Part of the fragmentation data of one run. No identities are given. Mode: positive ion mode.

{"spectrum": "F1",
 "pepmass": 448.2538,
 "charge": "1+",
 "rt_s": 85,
 "peaks": [[97.1051, 133], [99.0503, 177], [109.0652, 127], [111.0710, 89], [113.1436, 148], [115.1058, 104], [123.0717, 155], [141.1219, 122], [153.1260, 76], [157.1325, 142], [169.1411, 294], [187.1789, 77], [204.2446, 119], [318.2211, 398], [371.2030, 100], [381.3624, 104], [397.2311, 82], [403.2863, 70], [413.2134, 335], [429.2732, 129], [430.2896, 283], [431.2680, 1000]]}

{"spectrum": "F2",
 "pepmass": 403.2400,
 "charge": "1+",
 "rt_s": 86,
 "peaks": [[123.0856, 96], [197.1021, 86], [211.1829, 108], [235.1143, 57], [251.1940, 65], [255.1311, 113], [271.1956, 186], [283.2367, 91], [305.0067, 80], [313.2729, 64], [326.1538, 140], [329.1797, 215], [340.0197, 63], [343.2313, 177], [345.1967, 117], [357.2896, 142], [358.2401, 64], [366.4074, 59], [367.4063, 136], [368.3098, 85], [385.1814, 1000], [386.1903, 901]]}

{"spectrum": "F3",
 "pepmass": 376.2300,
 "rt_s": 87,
 "peaks": [[99.0517, 408], [101.0792, 83], [109.1346, 35], [113.1411, 88], [115.0691, 119], [123.0416, 89], [125.1614, 45], [139.0805, 34], [141.1247, 57], [155.1537, 49], [157.0484, 518], [169.1068, 78], [171.1438, 47], [215.1733, 51], [299.1997, 67], [301.1941, 33], [316.2434, 50], [331.2240, 46], [340.3047, 42], [341.2175, 350], [358.3317, 205], [359.2000, 1000]]}

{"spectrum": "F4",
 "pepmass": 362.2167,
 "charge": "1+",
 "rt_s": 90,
 "peaks": [[97.0974, 155], [99.0333, 248], [101.0931, 156], [109.1268, 52], [111.1468, 93], [113.1387, 141], [115.0941, 94], [141.1604, 68], [153.1347, 32], [157.1675, 153], [181.2137, 46], [201.1376, 34], [215.1289, 44], [232.0903, 68], [243.2732, 49], [287.2519, 38], [301.0832, 36], [302.1642, 61], [327.2683, 161], [343.1536, 31], [344.2390, 211], [345.1863, 1000]]}

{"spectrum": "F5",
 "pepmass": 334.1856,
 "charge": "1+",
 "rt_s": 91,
 "peaks": [[97.0960, 248], [99.0964, 300], [101.1009, 380], [109.1122, 170], [113.0665, 230], [115.0747, 169], [123.1355, 139], [127.0997, 146], [139.0417, 108], [149.1237, 224], [155.0823, 143], [157.1284, 248], [169.0504, 353], [171.0046, 450], [185.0788, 141], [204.1905, 169], [257.1663, 111], [271.1960, 162], [274.2971, 201], [299.2612, 308], [316.2498, 598], [317.1402, 1000]]}

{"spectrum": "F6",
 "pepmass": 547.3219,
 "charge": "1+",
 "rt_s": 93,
 "peaks": [[181.1553, 106], [311.3082, 178], [329.2404, 114], [343.1908, 160], [417.1982, 710], [427.1667, 163], [449.1542, 195], [459.3687, 126], [471.4000, 104], [473.3051, 151], [483.5001, 124], [487.2520, 185], [489.3885, 171], [501.4206, 117], [503.4277, 118], [511.3839, 140], [512.3712, 284], [515.4324, 127], [528.4886, 116], [529.3875, 1000], [530.3305, 662], [538.6656, 102]]}

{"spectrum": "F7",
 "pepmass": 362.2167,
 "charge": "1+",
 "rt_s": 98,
 "peaks": [[97.1180, 148], [99.0624, 237], [101.0203, 122], [109.0906, 38], [111.1106, 62], [113.1252, 161], [115.1412, 73], [123.1460, 96], [141.0616, 55], [157.0846, 152], [181.0354, 57], [232.1689, 75], [271.1873, 48], [285.1865, 58], [295.3215, 42], [299.2126, 43], [302.2869, 48], [311.3166, 51], [317.2939, 48], [327.1749, 115], [344.3875, 238], [345.1476, 1000]]}

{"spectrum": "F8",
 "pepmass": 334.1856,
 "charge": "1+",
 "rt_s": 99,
 "peaks": [[99.0663, 110], [111.1062, 236], [115.1251, 160], [121.1031, 58], [123.1286, 149], [125.1108, 65], [127.1625, 114], [139.1254, 103], [141.1243, 148], [149.1757, 96], [153.0859, 122], [157.1966, 230], [165.0801, 65], [167.1821, 260], [169.2099, 236], [171.1448, 276], [204.2604, 95], [257.2793, 72], [274.3378, 189], [299.2577, 191], [316.1847, 653], [317.2096, 1000]]}

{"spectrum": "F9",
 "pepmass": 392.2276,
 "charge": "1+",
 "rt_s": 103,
 "peaks": [[97.1356, 184], [99.0747, 369], [113.0499, 294], [115.1292, 140], [123.1114, 177], [127.0159, 133], [131.1312, 95], [149.1415, 90], [157.1631, 229], [169.1631, 89], [171.1535, 102], [262.2735, 126], [304.2914, 102], [325.2246, 87], [329.2602, 116], [332.3588, 134], [341.1718, 104], [356.3471, 147], [357.1903, 329], [373.3137, 147], [374.2552, 657], [375.2910, 1000]]}

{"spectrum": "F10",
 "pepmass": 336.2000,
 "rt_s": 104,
 "peaks": [[99.0398, 59], [111.1526, 70], [115.0923, 79], [123.1205, 57], [138.1246, 54], [157.1424, 118], [164.1222, 65], [179.1664, 55], [189.1001, 57], [220.2319, 59], [222.2296, 77], [234.2260, 49], [248.2761, 70], [269.2556, 48], [276.2071, 57], [278.3066, 105], [290.2605, 44], [294.1372, 52], [300.2525, 142], [301.0493, 53], [318.3113, 1000], [319.3060, 320]]}

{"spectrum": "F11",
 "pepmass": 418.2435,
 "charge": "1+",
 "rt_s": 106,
 "peaks": [[97.0647, 641], [97.8631, 476], [99.0445, 539], [123.0810, 1000], [167.1425, 625], [181.0994, 566], [359.1920, 754]]}

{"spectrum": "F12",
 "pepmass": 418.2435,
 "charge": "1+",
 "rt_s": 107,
 "peaks": [[99.0020, 59], [109.1413, 54], [123.1059, 71], [157.2029, 53], [205.1801, 51], [231.1562, 49], [271.1170, 53], [275.1490, 51], [277.1719, 53], [289.0901, 78], [317.2191, 49], [331.1828, 109], [345.0583, 72], [359.3005, 163], [361.1685, 48], [363.2285, 58], [373.2940, 146], [375.2604, 72], [383.2415, 132], [384.2665, 145], [401.2650, 1000], [402.2126, 485]]}

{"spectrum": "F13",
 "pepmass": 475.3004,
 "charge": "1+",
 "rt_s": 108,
 "peaks": [[99.1036, 62], [111.0380, 55], [113.0487, 88], [123.0654, 92], [137.1740, 51], [139.0824, 50], [141.0419, 41], [157.0628, 88], [169.1089, 47], [181.1746, 55], [255.2339, 43], [329.2796, 42], [346.2125, 151], [378.0627, 40], [399.2353, 107], [401.2100, 50], [413.2280, 47], [441.2069, 195], [457.5229, 85], [458.4537, 193], [459.2775, 1000], [475.3061, 44]]}

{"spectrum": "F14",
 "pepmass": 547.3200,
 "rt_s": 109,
 "peaks": [[123.1023, 97], [237.2372, 83], [311.3045, 146], [341.2691, 85], [359.2441, 89], [417.1531, 454], [427.2275, 123], [443.2407, 108], [449.1194, 238], [459.3721, 114], [471.4029, 111], [473.3717, 138], [487.2863, 189], [489.3921, 84], [496.3592, 97], [503.3667, 133], [511.3581, 137], [512.4124, 196], [528.3471, 138], [529.3757, 1000], [530.3918, 529], [539.1216, 177]]}

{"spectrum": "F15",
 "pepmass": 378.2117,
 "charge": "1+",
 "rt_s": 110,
 "peaks": [[85.1091, 150], [99.0528, 1000], [101.1124, 598], [109.0944, 242], [111.1245, 476], [115.0971, 896], [123.1410, 542], [131.0757, 138], [139.1323, 130], [141.1261, 526], [142.0901, 220], [155.0574, 309], [157.1647, 707], [205.1060, 155], [231.1790, 238], [248.2269, 747], [290.2921, 136], [311.2356, 136], [331.2953, 132], [343.2018, 262], [360.2983, 967], [361.2711, 923]]}

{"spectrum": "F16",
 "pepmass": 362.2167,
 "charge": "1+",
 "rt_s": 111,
 "peaks": [[97.0573, 178], [99.0870, 236], [101.0464, 111], [111.0765, 98], [113.0357, 208], [115.0699, 118], [121.1126, 37], [123.1622, 83], [125.1432, 47], [141.1829, 40], [157.0583, 117], [181.1824, 42], [215.1634, 49], [232.1496, 41], [271.0760, 38], [295.2507, 46], [302.2631, 54], [327.1571, 192], [343.3320, 36], [344.2409, 197], [345.1588, 1000], [347.3361, 34]]}

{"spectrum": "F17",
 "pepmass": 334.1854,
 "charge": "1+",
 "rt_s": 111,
 "peaks": [[97.0648, 309], [99.0633, 184], [101.0876, 292], [111.0749, 92], [113.0831, 229], [115.1062, 184], [123.1642, 119], [131.0695, 74], [141.1591, 80], [149.1223, 203], [157.0503, 157], [167.0327, 170], [169.1354, 361], [171.1407, 190], [187.0829, 61], [204.1833, 72], [267.2336, 136], [276.2911, 64], [297.9745, 94], [299.2268, 127], [316.2339, 491], [317.2104, 1000]]}

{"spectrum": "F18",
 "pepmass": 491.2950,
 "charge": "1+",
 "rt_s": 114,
 "peaks": [[111.1423, 137], [113.1177, 235], [127.1465, 107], [130.9927, 108], [137.1544, 111], [139.0891, 117], [157.1355, 302], [169.2194, 161], [181.1560, 191], [248.1960, 110], [362.3400, 653], [403.4184, 187], [417.2944, 119], [418.2983, 124], [432.3434, 484], [441.3195, 98], [447.3753, 114], [457.3261, 377], [473.6656, 258], [474.4044, 826], [475.2527, 1000], [483.4721, 128]]}

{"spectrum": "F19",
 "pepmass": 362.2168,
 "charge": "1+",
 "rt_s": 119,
 "peaks": [[93.0397, 50], [97.1024, 154], [99.0930, 180], [101.0878, 47], [111.0981, 56], [113.0987, 133], [115.1073, 82], [123.1047, 85], [139.1280, 35], [141.1254, 94], [157.0160, 122], [181.2055, 64], [215.1423, 31], [232.1927, 36], [291.1841, 32], [295.2130, 48], [299.2096, 46], [302.2877, 40], [316.2599, 54], [327.1317, 76], [344.2509, 296], [345.1565, 1000]]}

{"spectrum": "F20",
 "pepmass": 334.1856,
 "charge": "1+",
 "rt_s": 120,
 "peaks": [[101.0643, 262], [113.0982, 223], [115.0657, 208], [123.1434, 133], [125.1692, 69], [139.1335, 80], [141.1780, 89], [149.1591, 96], [155.1805, 97], [157.1382, 221], [167.1123, 95], [169.1303, 234], [171.1602, 464], [215.2499, 74], [257.1721, 97], [274.1450, 138], [276.1450, 93], [288.3492, 72], [298.1898, 115], [299.2434, 190], [316.3326, 489], [317.1625, 1000]]}

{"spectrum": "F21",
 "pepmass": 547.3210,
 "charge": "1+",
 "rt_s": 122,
 "peaks": [[177.0920, 97], [311.3010, 115], [377.2980, 92], [416.2942, 130], [417.2376, 603], [427.3182, 159], [433.2886, 98], [447.2706, 93], [449.1158, 221], [459.3365, 198], [470.4968, 122], [487.2716, 302], [489.3762, 183], [501.3550, 136], [503.0815, 138], [511.7316, 120], [512.4144, 236], [517.3586, 104], [528.6459, 343], [529.3605, 1000], [530.3389, 576], [538.8765, 91]]}

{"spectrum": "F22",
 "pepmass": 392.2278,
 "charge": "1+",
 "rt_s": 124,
 "peaks": [[99.1267, 228], [101.1286, 130], [109.0861, 83], [113.0283, 326], [115.0812, 147], [123.1148, 116], [127.0818, 117], [131.1042, 74], [149.0382, 63], [157.1407, 230], [171.1223, 93], [262.2497, 89], [315.0379, 74], [329.2621, 127], [332.3312, 85], [341.2318, 87], [347.0856, 77], [356.1575, 106], [357.1582, 249], [373.3326, 105], [374.2997, 781], [375.1920, 1000]]}

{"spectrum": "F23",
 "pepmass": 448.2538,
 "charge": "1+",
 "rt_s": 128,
 "peaks": [[97.1303, 122], [99.0408, 178], [101.0651, 106], [109.0685, 147], [111.1393, 103], [113.0649, 184], [115.1369, 143], [123.0450, 146], [139.0993, 78], [141.1136, 136], [157.0689, 140], [169.0967, 304], [187.0864, 66], [204.1758, 90], [318.2444, 351], [371.2645, 118], [381.2321, 93], [385.1699, 90], [413.1784, 334], [429.4183, 120], [430.3818, 369], [431.2249, 1000]]}

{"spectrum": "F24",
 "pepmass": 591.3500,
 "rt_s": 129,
 "peaks": [[157.1089, 113], [245.0968, 117], [289.2448, 147], [290.9188, 101], [313.2617, 107], [387.0807, 145], [403.3157, 213], [405.3972, 98], [459.3652, 151], [461.2593, 722], [471.2749, 148], [493.0504, 302], [503.2694, 259], [515.3774, 135], [529.4509, 99], [531.3190, 193], [533.2690, 216], [547.2846, 102], [555.2715, 114], [556.3170, 312], [573.4108, 1000], [574.2619, 363]]}

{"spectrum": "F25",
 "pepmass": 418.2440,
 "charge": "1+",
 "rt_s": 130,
 "peaks": [[99.0669, 61], [263.1904, 70], [275.3254, 74], [279.2981, 57], [299.2577, 125], [303.1605, 84], [321.0807, 71], [323.2742, 47], [331.2822, 64], [342.2715, 67], [347.2244, 52], [359.3061, 113], [361.3085, 150], [363.2866, 60], [373.3274, 157], [375.4147, 56], [383.3770, 145], [384.3654, 126], [391.3904, 57], [400.1288, 75], [401.3579, 1000], [402.3311, 520]]}

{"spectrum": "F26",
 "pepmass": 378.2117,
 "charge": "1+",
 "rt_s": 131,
 "peaks": [[85.1069, 153], [95.0742, 277], [97.0273, 724], [99.0041, 996], [101.0962, 354], [109.0704, 132], [111.1404, 471], [113.0744, 535], [115.0411, 744], [123.0201, 502], [125.0626, 154], [141.0707, 495], [142.0452, 211], [155.0374, 296], [157.1279, 583], [231.1434, 115], [237.2341, 115], [248.1822, 342], [343.1258, 467], [360.2589, 1000], [361.1241, 902], [369.3488, 230]]}

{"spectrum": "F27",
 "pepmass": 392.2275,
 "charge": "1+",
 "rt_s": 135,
 "peaks": [[95.1273, 83], [97.0528, 265], [99.0538, 282], [109.1395, 97], [111.1265, 119], [113.1234, 378], [115.0888, 153], [123.1002, 163], [125.0346, 94], [127.1436, 115], [141.1561, 74], [157.1248, 294], [169.1263, 91], [329.2419, 146], [332.3029, 135], [341.2867, 148], [346.2160, 85], [356.4423, 92], [357.3119, 362], [373.3733, 167], [374.3515, 821], [375.2045, 1000]]}

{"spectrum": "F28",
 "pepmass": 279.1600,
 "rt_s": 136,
 "peaks": [[123.1550, 79], [139.1020, 38], [149.0679, 136], [165.1640, 36], [167.1420, 53], [169.1411, 36], [187.1931, 31], [191.1775, 65], [195.2429, 35], [205.0899, 547], [219.1878, 119], [221.1313, 127], [233.2002, 124], [237.2338, 38], [243.1902, 141], [251.2205, 84], [261.2036, 1000]]}

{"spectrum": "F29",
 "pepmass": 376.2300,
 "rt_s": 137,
 "peaks": [[97.1344, 98], [99.0431, 360], [109.1351, 36], [111.0340, 50], [113.0171, 96], [115.0617, 44], [123.1621, 65], [140.8951, 56], [155.1960, 37], [157.0457, 368], [165.1412, 39], [169.1075, 82], [171.1834, 57], [215.0851, 43], [227.1911, 39], [299.2179, 88], [316.1279, 57], [331.1187, 53], [341.1495, 436], [357.3836, 49], [358.2528, 200], [359.1643, 1000]]}

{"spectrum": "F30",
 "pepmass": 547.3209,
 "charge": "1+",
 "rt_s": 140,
 "peaks": [[284.9996, 75], [311.2789, 119], [373.3263, 70], [377.2601, 69], [417.2969, 317], [427.1829, 133], [447.3966, 92], [449.0482, 71], [459.2424, 119], [471.3108, 85], [473.3101, 86], [485.3941, 117], [487.3144, 221], [489.3278, 210], [501.4915, 90], [503.3432, 202], [511.4440, 166], [512.3527, 257], [528.6453, 205], [529.3511, 1000], [530.3812, 531], [538.2944, 84]]}

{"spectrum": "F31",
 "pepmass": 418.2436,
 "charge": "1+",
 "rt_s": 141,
 "peaks": [[97.0647, 982], [99.0440, 525], [109.1008, 540], [113.0594, 470], [121.1010, 532], [123.0807, 1000], [123.1163, 509], [137.0968, 446], [252.2045, 287], [363.1351, 776], [379.9393, 392], [389.1115, 315], [401.2287, 352]]}

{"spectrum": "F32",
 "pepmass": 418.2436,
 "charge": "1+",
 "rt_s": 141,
 "peaks": [[109.0330, 36], [127.1292, 84], [191.0608, 52], [193.2275, 37], [275.2184, 73], [289.2159, 36], [291.1483, 49], [293.1259, 48], [299.1616, 68], [305.2354, 36], [345.2934, 59], [356.3239, 43], [359.3211, 125], [361.2454, 68], [363.1313, 101], [373.3128, 95], [375.3006, 88], [377.4205, 37], [383.2514, 120], [384.1127, 56], [401.2014, 1000], [402.2845, 427]]}

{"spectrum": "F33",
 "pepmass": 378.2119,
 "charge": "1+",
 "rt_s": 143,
 "peaks": [[95.1050, 213], [99.0266, 708], [111.1392, 439], [113.0827, 422], [115.1088, 588], [123.1396, 325], [125.1209, 139], [137.1224, 182], [139.1534, 126], [141.1799, 317], [142.1196, 162], [157.0320, 387], [231.2577, 155], [248.1612, 531], [318.2660, 137], [327.2163, 96], [332.3049, 104], [343.2274, 269], [359.3701, 270], [360.2690, 970], [361.2452, 1000], [363.1359, 146]]}

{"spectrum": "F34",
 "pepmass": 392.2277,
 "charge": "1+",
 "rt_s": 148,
 "peaks": [[97.0505, 231], [99.0951, 224], [101.0740, 127], [109.1185, 100], [111.0832, 145], [113.0301, 297], [115.1045, 139], [123.0469, 187], [148.9380, 95], [157.0458, 293], [167.0374, 95], [169.1100, 111], [320.2969, 126], [329.1646, 106], [337.0101, 978], [341.1755, 103], [356.2489, 152], [357.2581, 351], [373.2794, 184], [374.2606, 985], [375.1529, 1000], [384.2485, 175]]}

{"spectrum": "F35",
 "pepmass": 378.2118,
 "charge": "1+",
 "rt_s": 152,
 "peaks": [[83.0758, 150], [85.0915, 324], [97.0878, 499], [99.0211, 767], [101.1161, 385], [111.0068, 303], [113.0888, 333], [115.1490, 756], [123.0303, 415], [137.0633, 282], [141.0529, 374], [142.1140, 278], [157.0362, 672], [171.2160, 155], [191.1180, 129], [231.0151, 152], [248.2092, 561], [271.2112, 177], [318.0531, 189], [343.2067, 241], [360.2642, 1000], [361.1734, 983]]}

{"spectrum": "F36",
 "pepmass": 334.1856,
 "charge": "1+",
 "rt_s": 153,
 "peaks": [[97.1072, 319], [99.1235, 207], [101.1157, 332], [109.0923, 135], [111.1264, 175], [113.1320, 186], [115.0893, 164], [139.1301, 134], [141.1042, 118], [149.0856, 232], [157.1550, 185], [167.1361, 199], [168.9857, 168], [171.0753, 225], [183.1495, 97], [215.0917, 97], [257.2058, 169], [259.2276, 99], [299.2560, 151], [306.2975, 123], [316.3332, 616], [317.1616, 1000]]}

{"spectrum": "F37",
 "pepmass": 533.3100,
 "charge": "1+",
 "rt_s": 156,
 "peaks": [[123.1035, 67], [327.1117, 58], [343.2058, 60], [345.2978, 92], [347.2310, 62], [403.1398, 285], [419.2765, 56], [445.3596, 115], [451.2341, 62], [457.2903, 65], [473.2086, 302], [474.2483, 68], [475.3267, 158], [487.1398, 104], [489.1574, 110], [497.3529, 87], [498.4084, 103], [514.5645, 81], [515.3469, 434], [516.3051, 302], [521.7728, 86], [524.8587, 1000]]}

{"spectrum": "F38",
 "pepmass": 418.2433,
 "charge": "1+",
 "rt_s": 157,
 "peaks": [[199.1801, 117], [209.1227, 74], [213.2090, 60], [249.2260, 82], [275.0771, 97], [277.1401, 59], [289.1487, 139], [301.1689, 57], [305.1686, 60], [319.2281, 127], [328.1991, 58], [331.2668, 126], [337.0989, 105], [345.3357, 113], [359.2165, 286], [361.1466, 195], [373.2451, 144], [375.0496, 102], [383.2784, 195], [384.3040, 96], [401.1378, 1000], [402.2146, 394]]}

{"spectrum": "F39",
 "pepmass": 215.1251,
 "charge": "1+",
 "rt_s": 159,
 "peaks": [[94.0940, 84], [97.0545, 117], [101.1052, 50], [131.0874, 44], [137.0593, 75], [141.1071, 55], [153.1493, 121], [156.8610, 101], [159.1237, 59], [169.1646, 610], [170.1929, 43], [171.0151, 71], [173.1369, 197], [179.1610, 185], [181.1755, 56], [182.0992, 63], [183.1952, 103], [184.1784, 44], [185.2194, 161], [187.1817, 323], [197.0535, 1000], [197.9517, 50]]}

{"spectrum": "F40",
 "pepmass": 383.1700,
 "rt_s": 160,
 "peaks": [[121.0625, 380], [123.0417, 1000], [128.9537, 144], [137.0575, 680], [164.0811, 204], [164.9300, 243], [179.0682, 239], [181.0839, 356], [183.0631, 155], [193.0837, 261], [195.0992, 200], [209.0791, 294], [211.0946, 165], [223.0943, 237], [237.1103, 307], [251.0889, 159], [251.1256, 283], [253.1050, 589], [253.1421, 182], [267.1207, 286], [295.1525, 549], [301.1759, 174]]}

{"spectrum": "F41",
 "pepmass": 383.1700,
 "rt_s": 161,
 "peaks": [[121.0870, 171], [123.0120, 491], [137.0421, 594], [164.1681, 145], [165.1357, 152], [179.0913, 210], [181.0890, 176], [193.1538, 198], [195.1049, 148], [209.0870, 144], [237.0867, 157], [251.0701, 194], [253.1557, 878], [267.1689, 177], [295.1668, 577], [301.1003, 274], [309.1071, 234], [323.2166, 419], [325.2513, 136], [337.3156, 214], [347.2927, 254], [365.2614, 1000]]}

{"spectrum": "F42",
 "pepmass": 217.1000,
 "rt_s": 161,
 "peaks": [[216.0589, 10], [216.0752, 13], [216.0873, 5], [216.0962, 9], [216.1062, 7], [216.1291, 1000], [216.1733, 6], [216.1825, 7], [216.1920, 7], [216.2018, 5], [217.0501, 9], [217.0591, 6], [217.1047, 783], [217.1298, 108], [217.1515, 8], [217.1662, 7]]}

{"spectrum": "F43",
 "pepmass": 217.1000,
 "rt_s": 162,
 "peaks": [[101.0882, 101], [105.0407, 37], [111.1413, 85], [129.0718, 33], [134.1001, 34], [155.1991, 329], [173.1792, 953], [175.1459, 282], [177.0475, 74], [185.2310, 123], [189.1257, 546], [199.1025, 1000], [199.9435, 58]]}

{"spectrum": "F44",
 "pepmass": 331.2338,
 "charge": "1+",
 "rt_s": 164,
 "peaks": [[185.1298, 1000], [187.1155, 88], [199.1247, 216], [256.2048, 122]]}

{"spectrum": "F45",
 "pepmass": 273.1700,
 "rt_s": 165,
 "peaks": [[58.0766, 55], [111.0149, 58], [113.1509, 96], [139.1729, 135], [153.1372, 80], [155.0171, 89], [157.1382, 72], [163.2071, 55], [173.1468, 371], [177.2157, 74], [185.1858, 155], [191.0666, 254], [199.1327, 104], [213.1745, 372], [215.1089, 243], [227.1614, 192], [229.2009, 96], [241.1090, 300], [245.2927, 169], [254.0908, 58], [255.1674, 1000], [256.1382, 287]]}

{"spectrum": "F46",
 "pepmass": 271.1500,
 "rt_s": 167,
 "peaks": [[123.1129, 180], [125.1308, 159], [137.1041, 256], [153.1894, 92], [155.0902, 89], [169.1658, 88], [171.0742, 1000], [181.1930, 160], [187.1858, 119], [188.9811, 163], [197.1077, 561], [207.2399, 82], [211.0404, 198], [213.2079, 85], [225.1959, 477], [227.0542, 102], [229.1791, 99], [235.2297, 297], [239.1645, 250], [243.2679, 113], [253.1201, 978], [254.1466, 89]]}

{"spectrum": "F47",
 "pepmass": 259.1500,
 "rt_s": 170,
 "peaks": [[104.9692, 61], [125.1446, 63], [144.9897, 64], [146.9764, 69], [149.1573, 105], [157.1219, 74], [159.0312, 107], [171.2162, 88], [176.8774, 82], [185.1453, 62], [199.2090, 75], [200.1676, 73], [201.0806, 230], [211.2643, 79], [213.1130, 226], [215.1416, 111], [217.2134, 358], [224.1323, 77], [229.1968, 124], [231.2077, 183], [241.1400, 1000], [242.1971, 427]]}

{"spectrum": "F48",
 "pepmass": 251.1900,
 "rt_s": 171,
 "peaks": [[59.0412, 337], [101.1130, 63], [117.1371, 1000], [123.0748, 70], [135.1572, 125], [175.1321, 803], [193.1320, 256], [205.2120, 44], [209.1297, 95], [215.2448, 49], [233.1803, 412]]}

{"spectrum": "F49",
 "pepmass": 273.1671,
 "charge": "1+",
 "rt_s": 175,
 "peaks": [[120.9854, 114], [147.1903, 136], [155.0684, 42], [157.1228, 62], [159.1369, 41], [175.1765, 84], [185.1845, 189], [193.2416, 70], [213.1093, 180], [230.9852, 84], [255.1283, 1000], [256.1608, 646]]}

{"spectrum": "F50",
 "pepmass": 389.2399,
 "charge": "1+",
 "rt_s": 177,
 "peaks": [[185.1136, 73], [199.1949, 178], [243.1173, 76], [288.1881, 1000], [314.2597, 86], [325.2326, 36], [329.1266, 57], [343.4252, 31], [357.2520, 120], [371.2216, 171], [372.2670, 138]]}

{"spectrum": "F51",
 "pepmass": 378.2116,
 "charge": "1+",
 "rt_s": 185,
 "peaks": [[85.1143, 146], [95.1105, 166], [99.0763, 740], [109.1407, 155], [111.1135, 467], [113.0172, 414], [115.1307, 354], [123.1103, 398], [125.1534, 119], [137.1434, 177], [141.1549, 278], [155.1955, 152], [157.1079, 507], [159.1830, 102], [231.1530, 101], [248.0885, 401], [290.2589, 150], [318.2839, 166], [343.1895, 179], [359.4326, 287], [360.3673, 1000], [361.2438, 658]]}

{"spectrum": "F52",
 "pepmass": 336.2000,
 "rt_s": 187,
 "peaks": [[97.1362, 91], [99.0702, 159], [113.1314, 83], [123.1232, 122], [137.1258, 70], [141.1489, 54], [157.1635, 88], [179.2248, 58], [204.2156, 60], [206.1363, 66], [218.1852, 96], [222.1737, 114], [248.0944, 81], [273.1976, 74], [276.1691, 167], [278.1942, 63], [285.0678, 40], [300.3219, 117], [301.3640, 113], [308.3391, 40], [318.3097, 1000], [319.1586, 509]]}

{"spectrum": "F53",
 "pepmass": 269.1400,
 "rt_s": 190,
 "peaks": [[109.1247, 118], [123.0931, 229], [127.0960, 119], [137.0957, 94], [139.1236, 33], [153.1467, 35], [163.1700, 49], [165.1113, 65], [169.1613, 110], [181.1332, 113], [191.2076, 110], [195.1910, 80], [205.2456, 44], [209.1057, 190], [211.2416, 76], [223.1645, 134], [225.2534, 40], [227.2038, 51], [233.2098, 392], [237.2335, 90], [241.2253, 66], [251.1591, 1000]]}

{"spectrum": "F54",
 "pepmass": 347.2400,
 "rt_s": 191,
 "peaks": [[129.0580, 34], [147.1366, 43], [211.0981, 150], [229.1257, 1000], [247.1519, 196], [329.1838, 128], [330.2074, 34]]}

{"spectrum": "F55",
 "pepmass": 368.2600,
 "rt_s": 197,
 "peaks": [[96.8668, 58], [101.0595, 1000], [117.0920, 64], [123.0413, 129], [140.9511, 62], [155.8134, 61], [164.9285, 87], [186.8232, 54], [224.0837, 53], [278.2693, 58], [322.2423, 75], [332.2621, 97], [350.1898, 64], [350.2406, 70]]}

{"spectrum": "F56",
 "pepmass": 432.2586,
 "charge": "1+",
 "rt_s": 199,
 "peaks": [[137.1201, 44], [157.1938, 42], [214.2303, 43], [223.0338, 66], [271.2903, 61], [279.1974, 59], [303.2667, 59], [319.3976, 69], [321.1906, 68], [335.2595, 143], [345.2740, 127], [359.3625, 41], [373.2464, 148], [375.2200, 92], [377.2275, 138], [387.3725, 123], [389.4757, 40], [397.3708, 147], [398.2636, 125], [405.3763, 44], [415.2906, 799], [416.2575, 1000]]}

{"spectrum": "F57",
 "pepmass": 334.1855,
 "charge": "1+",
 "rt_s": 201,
 "peaks": [[99.1339, 149], [101.1000, 250], [109.0940, 200], [111.1469, 134], [113.1448, 156], [115.1025, 279], [123.1604, 130], [149.0790, 168], [156.9912, 179], [167.0517, 163], [169.1246, 238], [171.1745, 355], [181.0545, 65], [193.2053, 75], [204.2395, 94], [271.1739, 148], [274.2493, 147], [283.2906, 66], [298.3040, 144], [299.3429, 161], [316.2062, 585], [317.1964, 1000]]}

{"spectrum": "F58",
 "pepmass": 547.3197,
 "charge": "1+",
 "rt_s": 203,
 "peaks": [[123.1371, 103], [303.2167, 155], [311.2572, 137], [317.0959, 110], [341.1151, 107], [343.1786, 112], [357.2598, 125], [401.2200, 124], [417.2921, 472], [427.1465, 165], [449.0677, 182], [459.3029, 237], [473.3450, 172], [487.2338, 312], [489.2059, 256], [501.5516, 151], [503.3594, 230], [511.6917, 173], [512.4007, 204], [528.6889, 272], [529.4024, 1000], [530.2834, 495]]}

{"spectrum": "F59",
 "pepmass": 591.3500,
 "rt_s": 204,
 "peaks": [[229.2355, 83], [272.3057, 79], [291.2192, 92], [329.2441, 98], [359.2755, 78], [361.2310, 84], [401.3033, 154], [403.2478, 94], [417.2861, 87], [419.3427, 122], [461.3047, 473], [471.3681, 105], [477.2622, 121], [493.1084, 200], [503.3572, 139], [515.3911, 85], [531.3966, 244], [533.4056, 141], [547.2386, 182], [556.3457, 253], [573.2369, 1000], [574.3591, 407]]}

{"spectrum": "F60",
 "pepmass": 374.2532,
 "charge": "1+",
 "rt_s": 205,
 "peaks": [[113.0596, 381], [146.1177, 787], [374.2538, 1000]]}

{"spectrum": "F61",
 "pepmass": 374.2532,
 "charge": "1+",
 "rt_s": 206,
 "peaks": [[113.0364, 204], [146.1142, 1000], [187.1395, 35], [297.1756, 44], [339.1931, 59], [357.1989, 347]]}

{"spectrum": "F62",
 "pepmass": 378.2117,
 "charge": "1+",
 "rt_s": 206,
 "peaks": [[85.0672, 215], [99.1005, 954], [109.1450, 244], [111.1164, 495], [113.1549, 429], [115.0844, 787], [125.1459, 135], [137.1627, 138], [139.0636, 201], [141.0599, 368], [142.0992, 420], [157.1354, 494], [231.1841, 134], [243.2315, 167], [248.2246, 326], [257.2607, 139], [332.3039, 142], [342.1933, 169], [343.1500, 172], [359.2335, 205], [360.2567, 1000], [361.2338, 854]]}

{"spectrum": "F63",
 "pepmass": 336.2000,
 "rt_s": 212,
 "peaks": [[101.0956, 76], [109.1225, 60], [111.1302, 72], [131.1417, 61], [137.1665, 67], [141.0720, 72], [164.1668, 62], [169.1810, 47], [178.2165, 55], [185.1724, 51], [206.1452, 57], [248.2703, 66], [262.2560, 60], [276.3176, 55], [277.2043, 71], [278.2254, 89], [285.3085, 44], [292.3091, 49], [300.3059, 171], [301.2234, 108], [318.2670, 1000], [319.1834, 429]]}

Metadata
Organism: Homo sapiens
Instrument: LTQ Orbitrap Velos
Study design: Human hepatocarcinoma cells (Huh7) were infected with Ebola virus or mock-treated and sampled over a 0-72 h time course for lipidomics. The design compares infected cells with time-matched mock controls.
Extract: chloroform/methanol lipid phase (MPLEx)
Material: hepatocarcinoma cell line cells
Treatment: Ebola virus infection
Method: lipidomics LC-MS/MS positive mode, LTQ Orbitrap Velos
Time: 24 h
Data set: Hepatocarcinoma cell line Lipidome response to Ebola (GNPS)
